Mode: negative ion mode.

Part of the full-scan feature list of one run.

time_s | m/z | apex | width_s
275 | 134.987 | 1.1e1 | 8
276 | 137.008 | 3.6e1 | 2
276 | 611.198 | 1.6e1 | 3
277 | 603.602 | 3.0e1 | 2
277 | 613.133 | 2.5e1 | 4
277 | 183.016 | 1.1e1 | 12
277 | 722.251 | 8.7e0 | 4
277 | 630.067 | 3.5e1 | 2
277 | 646.164 | 1.5e1 | 3
277 | 690.235 | 1.3e1 | 4
277 | 103.919 | 1.2e1 | 5
278 | 861.316 | 3.3e1 | 3
278 | 855.336 | 2.3e1 | 2
278 | 672.056 | 1.1e1 | 3
278 | 702.024 | 1.7e1 | 4
278 | 777.256 | 1.3e1 | 4
278 | 117.931 | 1.0e1 | 6
278 | 1033.385 | 9.1e0 | 4
279 | 908.312 | 1.6e1 | 4
279 | 429.199 | 4.1e0 | 5
280 | 691.251 | 3.7e1 | 6
280 | 840.280 | 3.0e0 | 4
281 | 102.949 | 1.7e1 | 6
281 | 617.142 | 1.0e1 | 3
281 | 474.143 | 3.7e1 | 4
281 | 178.978 | 7.1e0 | 6
281 | 100.930 | 5.6e0 | 4
281 | 1003.333 | 4.1e0 | 5
281 | 693.084 | 3.7e0 | 5
282 | 607.162 | 3.5e1 | 3
282 | 646.069 | 1.0e1 | 3
282 | 623.108 | 1.0e1 | 4
283 | 510.192 | 1.0e1 | 4
283 | 218.863 | 8.8e0 | 2
284 | 161.043 | 2.0e1 | 4
284 | 431.200 | 8.7e0 | 4
284 | 715.280 | 7.1e0 | 6
284 | 112.987 | 5.5e0 | 5
285 | 973.298 | 5.1e0 | 7
285 | 101.939 | 5.1e0 | 9
285 | 146.933 | 1.1e1 | 3
286 | 820.310 | 1.2e1 | 5
286 | 103.920 | 1.0e1 | 8
286 | 775.256 | 5.1e0 | 7
286 | 207.011 | 1.4e1 | 5
287 | 676.261 | 2.6e1 | 2
287 | 858.321 | 2.0e1 | 4
287 | 555.223 | 3.2e1 | 8
288 | 551.210 | 2.2e1 | 3
288 | 475.146 | 1.2e1 | 4
288 | 923.318 | 9.1e0 | 4
288 | 112.984 | 5.1e0 | 4
288 | 371.115 | 2.3e1 | 5
288 | 262.858 | 6.1e0 | 3
288 | 606.046 | 5.5e0 | 5
289 | 225.111 | 3.3e1 | 3
289 | 604.053 | 2.5e1 | 6
289 | 102.949 | 1.7e1 | 7
289 | 506.149 | 1.3e1 | 3
289 | 388.176 | 1.0e1 | 3
289 | 591.157 | 8.1e0 | 5
289 | 145.928 | 7.8e0 | 2
289 | 562.048 | 6.3e0 | 3
289 | 194.050 | 5.1e0 | 4
289 | 968.305 | 3.0e0 | 4
289 | 585.192 | 2.7e1 | 7
289 | 604.044 | 2.5e1 | 6
289 | 914.366 | 1.4e1 | 4
289 | 602.136 | 1.1e1 | 4
290 | 701.195 | 2.1e1 | 3
290 | 1033.386 | 1.7e1 | 5
290 | 118.996 | 7.1e0 | 5
290 | 650.167 | 2.5e1 | 7
291 | 913.334 | 3.2e1 | 4
291 | 134.987 | 6.9e0 | 3
291 | 915.350 | 7.6e0 | 4
291 | 1047.390 | 4.1e0 | 4
292 | 914.326 | 2.1e1 | 4
292 | 155.107 | 1.7e1 | 2
292 | 477.068 | 7.1e0 | 4
293 | 390.124 | 2.5e1 | 4
293 | 831.980 | 2.2e1 | 2
293 | 194.057 | 8.4e0 | 5
294 | 1253.400 | 1.6e1 | 4
294 | 1437.154 | 1.4e1 | 3
294 | 193.008 | 9.6e0 | 5
294 | 1466.145 | 3.4e1 | 3
294 | 151.039 | 3.3e1 | 3
294 | 371.060 | 3.3e1 | 4
294 | 342.110 | 3.0e1 | 8
295 | 1126.062 | 3.6e1 | 4
295 | 764.060 | 2.9e1 | 3
295 | 617.053 | 2.3e1 | 4
295 | 777.057 | 2.3e1 | 5
295 | 203.072 | 1.9e1 | 4
295 | 720.234 | 1.5e1 | 5
295 | 720.067 | 1.3e1 | 5
295 | 833.010 | 2.1e1 | 6
295 | 355.066 | 2.0e1 | 3
295 | 715.094 | 1.9e1 | 5
